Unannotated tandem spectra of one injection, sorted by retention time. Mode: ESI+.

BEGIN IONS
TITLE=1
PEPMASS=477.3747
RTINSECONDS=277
81.9676 110
110.0127 99
118.8726 92
124.0379 117
125.0618 117
151.0931 105
156.0778 90
209.1408 99
228.0636 94
247.1828 85
249.8182 117
250.1759 999
251.1191 101
251.1786 173
254.9499 81
322.1765 90
337.3772 97
350.8749 101
END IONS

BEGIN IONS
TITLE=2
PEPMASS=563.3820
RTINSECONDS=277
185.0170 982
199.9303 649
220.9484 632
243.1254 716
250.1738 599
256.9049 799
275.0898 799
336.2157 782
341.1715 666
375.0519 666
399.4494 866
418.0343 566
429.9227 999
438.8362 699
460.1488 716
483.0512 816
545.0743 749
561.3694 632
END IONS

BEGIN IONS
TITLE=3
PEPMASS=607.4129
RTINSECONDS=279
120.9804 237
127.0911 289
147.0860 256
163.1508 302
185.0606 237
207.9655 283
229.1472 237
251.1194 329
265.0719 309
321.2273 309
399.0085 309
405.1624 237
416.1934 302
421.1618 230
444.2198 237
464.5659 401
483.2040 230
607.4067 999
END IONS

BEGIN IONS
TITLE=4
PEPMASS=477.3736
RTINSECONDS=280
55.9233 130
97.0974 127
162.0926 153
164.0292 201
185.1365 168
241.8459 149
250.1019 142
250.1764 999
251.1819 444
252.1820 130
269.8340 149
287.1429 168
308.9547 194
341.2346 168
366.1446 130
374.4169 149
429.2717 134
475.2841 179
END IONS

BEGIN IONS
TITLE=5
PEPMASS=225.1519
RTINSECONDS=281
63.9513 338
101.9536 317
108.0716 392
109.0650 526
121.0648 331
121.0993 331
129.0732 553
138.9911 338
139.1084 567
149.0966 371
152.0856 304
168.0760 378
169.0657 311
177.0892 898
195.1033 932
196.0964 553
210.1237 999
221.7629 344
END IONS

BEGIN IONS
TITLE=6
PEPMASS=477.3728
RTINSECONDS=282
186.1315 197
203.9011 243
214.9167 211
236.2054 165
250.1761 999
250.9080 179
251.1224 197
251.1732 225
252.1864 202
253.1894 192
268.8961 266
274.8688 170
331.1985 225
356.9407 211
381.1008 206
389.2488 197
397.4236 225
475.2864 188
END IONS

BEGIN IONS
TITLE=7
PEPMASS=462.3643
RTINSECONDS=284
76.8741 203
107.0497 216
149.0643 189
163.1091 347
182.1126 207
185.1766 194
203.1351 198
219.1703 999
261.8633 198
266.1736 400
267.8914 211
268.1814 234
306.1997 198
337.2050 194
341.8552 266
362.2656 306
363.2662 342
377.2440 198
END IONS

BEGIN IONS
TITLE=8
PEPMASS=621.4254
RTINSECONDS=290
239.9734 117
254.9848 120
274.9445 136
300.8982 101
301.1848 104
305.1005 133
352.8311 136
355.3929 123
363.2097 120
368.9369 140
405.7390 156
417.4403 114
429.8690 175
474.8572 123
493.1990 114
590.1792 152
618.3185 120
621.4224 999
END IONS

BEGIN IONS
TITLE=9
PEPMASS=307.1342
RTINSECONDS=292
71.8918 219
98.9734 224
105.0750 219
115.0544 224
117.0712 999
118.0734 285
123.0800 224
128.0510 233
129.0719 238
130.0656 400
131.0844 371
142.0654 747
145.0638 457
146.0661 247
160.0752 476
161.0703 214
174.0892 361
211.1288 214
END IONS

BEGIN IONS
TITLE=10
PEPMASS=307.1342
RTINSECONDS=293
50.9744 248
68.9673 254
91.0558 604
115.0523 350
116.0550 305
117.0705 999
118.0656 531
129.0714 310
131.0864 282
132.0450 683
146.0965 435
160.0764 457
174.0886 474
188.0760 384
217.9825 260
249.0735 293
271.1299 288
289.1562 277
END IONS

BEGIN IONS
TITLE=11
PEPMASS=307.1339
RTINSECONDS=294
105.0704 543
115.0553 571
117.0712 953
129.0707 548
131.0840 755
132.0457 999
133.0475 382
145.0632 561
147.1053 304
156.0954 262
160.0764 589
162.0772 226
174.0553 235
174.0905 488
188.0754 483
190.1171 239
256.9817 226
305.1635 249
END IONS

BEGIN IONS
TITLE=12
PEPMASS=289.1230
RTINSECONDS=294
81.0854 181
95.0005 162
103.0523 165
105.0393 171
105.0717 276
115.0542 285
117.0696 606
118.0582 181
121.0608 225
129.0719 235
131.0875 314
132.0428 999
133.0446 171
146.0948 244
158.0954 311
160.0723 365
160.9264 174
174.0936 273
END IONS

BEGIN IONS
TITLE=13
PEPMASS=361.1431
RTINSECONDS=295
113.9830 555
145.0677 454
168.9883 444
195.1444 414
205.0567 757
208.1089 394
212.0437 434
216.0386 515
218.9503 464
220.0325 434
220.0561 424
231.1672 484
238.0905 414
246.0432 999
247.0485 404
257.0519 515
302.1461 434
334.0772 394
END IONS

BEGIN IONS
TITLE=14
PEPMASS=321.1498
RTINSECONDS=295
103.0547 136
105.0701 274
115.0556 296
117.0700 916
118.0664 149
121.0663 504
129.0698 175
131.0850 376
132.0443 999
142.0641 279
143.0757 149
145.0646 585
146.0959 409
158.0966 614
159.1034 153
160.0764 831
174.0902 298
201.1034 139
END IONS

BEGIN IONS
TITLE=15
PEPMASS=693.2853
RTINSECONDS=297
267.0816 197
273.0704 153
315.1288 228
319.8911 162
363.1193 180
373.1346 999
374.1420 276
375.1619 158
455.9539 210
464.0730 153
465.9485 202
480.1640 166
499.3318 166
521.2893 180
537.9936 171
600.8167 202
601.3193 180
622.7421 175
END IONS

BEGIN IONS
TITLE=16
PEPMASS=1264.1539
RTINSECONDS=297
97.9110 190
214.9548 241
293.1638 200
331.8585 210
343.1242 999
344.1362 184
648.8115 179
650.0287 184
737.5921 200
779.6060 210
790.6816 205
812.0913 179
903.5253 205
927.5109 246
944.0022 789
945.0064 302
1064.4672 184
1108.4584 225
END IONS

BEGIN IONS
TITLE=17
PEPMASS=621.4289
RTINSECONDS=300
164.0444 229
169.1384 273
173.0616 180
224.0065 175
239.0620 175
267.1564 219
319.0444 195
321.1667 175
328.9895 327
412.8748 190
419.2240 185
445.2734 224
518.2128 190
555.8290 205
619.3984 492
619.4103 799
619.6119 244
621.4205 999
END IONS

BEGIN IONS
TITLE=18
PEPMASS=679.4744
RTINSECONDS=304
208.2179 732
271.1526 696
329.2273 749
338.9694 999
358.8872 625
379.1760 607
388.1539 660
392.8973 660
403.8491 678
438.7453 749
446.1132 749
490.0880 839
502.2394 660
502.9846 928
506.3155 767
510.0170 589
528.7493 696
665.1346 785
END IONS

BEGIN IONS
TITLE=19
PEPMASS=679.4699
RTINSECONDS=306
110.0691 626
134.0750 694
193.0011 762
250.1803 592
256.1017 881
297.1504 610
331.2601 779
363.1985 779
439.8300 881
474.5410 762
535.1807 914
553.7517 847
565.1154 762
581.2733 999
587.1133 643
590.3779 610
592.1395 728
673.3265 643
END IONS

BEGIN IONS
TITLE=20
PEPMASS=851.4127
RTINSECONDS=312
383.8920 33
437.1297 35
437.1939 999
438.1956 193
439.1984 112
END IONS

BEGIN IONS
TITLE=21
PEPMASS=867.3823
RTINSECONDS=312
120.9848 82
281.1242 58
338.0360 76
366.2815 72
388.4760 58
409.1947 61
411.2594 64
424.8541 60
453.1696 999
453.2845 66
453.3141 76
453.8821 64
454.1680 391
455.1581 240
456.2215 71
578.8291 71
717.3064 56
806.1579 68
END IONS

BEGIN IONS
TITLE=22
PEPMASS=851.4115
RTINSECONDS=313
437.1940 999
438.1958 326
439.1981 110
END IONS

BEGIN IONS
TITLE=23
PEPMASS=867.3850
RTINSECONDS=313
206.0954 35
264.0229 36
268.9875 45
276.9384 40
366.1404 36
405.2504 42
407.7504 45
428.4593 40
437.1938 42
453.1662 999
454.1720 393
455.1740 119
456.1705 38
467.5519 44
489.1898 38
547.1584 45
589.2469 42
607.9796 38
END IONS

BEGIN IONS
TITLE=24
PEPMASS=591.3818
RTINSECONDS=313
151.9924 573
158.0810 529
177.1436 617
197.1066 529
253.1197 867
264.8968 588
268.2373 543
318.0070 882
410.4395 764
418.2992 749
437.1963 999
453.1544 690
487.3427 529
499.3180 646
545.3641 882
545.5488 529
546.3654 852
575.3242 896
END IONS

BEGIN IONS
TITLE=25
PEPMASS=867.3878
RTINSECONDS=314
149.0207 85
178.1435 82
330.2609 96
359.2492 101
378.8620 80
433.6656 101
434.8891 94
451.8951 85
453.1659 999
453.2560 78
454.1652 373
454.2505 80
455.1667 135
470.7762 85
477.0717 87
494.0967 135
515.7773 96
580.2274 112
END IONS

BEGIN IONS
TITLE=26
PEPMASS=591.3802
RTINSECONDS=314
111.0359 278
129.0505 209
183.0784 297
186.0852 240
218.1087 221
238.7940 266
239.1386 209
304.8434 215
328.1736 228
329.1984 285
364.9908 360
388.2283 221
397.1694 259
461.0501 228
472.4403 215
545.3497 373
546.3901 259
591.3754 999
END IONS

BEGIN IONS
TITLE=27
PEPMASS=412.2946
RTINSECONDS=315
91.0538 401
106.9345 161
107.0838 118
117.0747 155
119.0834 999
120.0912 143
135.0787 155
145.1012 125
156.9518 146
172.9435 121
177.1246 273
197.0450 125
222.1364 140
225.0440 131
236.1196 149
298.8372 143
366.2810 128
409.3431 134
END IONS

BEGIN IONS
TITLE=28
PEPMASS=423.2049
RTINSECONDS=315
121.9103 916
157.0241 849
164.9708 849
170.1076 999
171.1084 899
175.9191 716
189.8206 633
210.9567 816
229.8736 766
231.8968 633
234.9986 883
239.1479 716
247.1265 700
308.8597 866
308.9332 750
329.1370 932
336.9314 682
421.3043 666
END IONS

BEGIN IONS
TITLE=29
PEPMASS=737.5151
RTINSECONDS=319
103.0560 689
183.8713 672
197.9768 810
202.1120 620
295.1335 654
342.8838 810
377.1176 999
405.2389 689
451.8113 706
498.6650 862
505.3227 758
511.7813 620
518.1315 620
544.7130 672
562.9467 965
691.4356 654
709.3599 620
729.0765 741
END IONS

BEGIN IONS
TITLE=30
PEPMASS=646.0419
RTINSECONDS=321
94.0022 340
100.1123 576
101.1194 326
171.9037 340
201.0925 999
203.0921 312
249.0894 361
276.0847 388
318.8596 319
327.9543 312
370.2653 319
434.8857 319
436.0029 312
437.2062 368
503.2755 312
572.9499 340
582.9739 319
643.3276 402
END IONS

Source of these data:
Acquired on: maXis
Preparation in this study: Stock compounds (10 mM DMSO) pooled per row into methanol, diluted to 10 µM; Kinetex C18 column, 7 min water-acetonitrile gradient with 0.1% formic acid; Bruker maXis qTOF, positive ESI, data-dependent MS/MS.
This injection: extract: methanol; run type: standard; dose: 10 µM
Title: NIH Pharmacologically Active Library
